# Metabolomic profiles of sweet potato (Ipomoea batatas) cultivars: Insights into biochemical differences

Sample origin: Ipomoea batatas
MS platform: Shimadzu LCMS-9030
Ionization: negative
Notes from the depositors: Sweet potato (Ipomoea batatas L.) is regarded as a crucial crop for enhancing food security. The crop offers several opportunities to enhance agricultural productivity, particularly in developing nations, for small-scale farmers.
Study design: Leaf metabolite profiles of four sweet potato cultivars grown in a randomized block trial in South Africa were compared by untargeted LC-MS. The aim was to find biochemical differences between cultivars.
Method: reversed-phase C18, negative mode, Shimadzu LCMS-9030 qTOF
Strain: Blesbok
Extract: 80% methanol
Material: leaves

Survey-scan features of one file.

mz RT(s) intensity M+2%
447.135 336 2.1e3 -
469.246 336 9.0e2 -
797.419 336 2.5e3 -
693.335 337 1.1e3 -
233.155 340 1.8e3 -
311.223 341 1.5e3 -
629.227 341 1.2e3 -
555.262 341 1.0e3 -
360.276 341 9.8e2 -
717.293 342 2.1e3 -
718.296 343 1.0e3 -
291.197 344 2.2e3 -
731.204 344 9.5e2 -
653.259 345 8.3e2 -
632.281 345 3.2e3 -
221.155 346 1.1e3 -
433.260 347 2.4e3 -
461.232 352 1.4e3 -
531.282 352 1.2e3 -
545.277 353 1.1e3 -
144.923 354 1.0e3 -
708.356 354 9.3e2 -
707.351 354 1.8e3 -
269.131 355 1.3e3 -
277.145 356 9.6e2 -
353.179 356 1.4e3 -
315.255 356 1.2e3 -
695.351 357 1.0e3 -
673.217 359 2.3e3 -
674.220 359 1.4e3 -
362.204 360 1.1e3 -
741.147 361 1.7e3 -
429.188 361 1.4e3 -
393.138 361 1.4e3 -
291.197 364 1.7e3 -
883.421 364 1.2e3 -
529.248 364 1.5e3 -
531.258 364 1.4e3 -
627.212 366 1.6e3 -
721.224 366 2.1e3 -
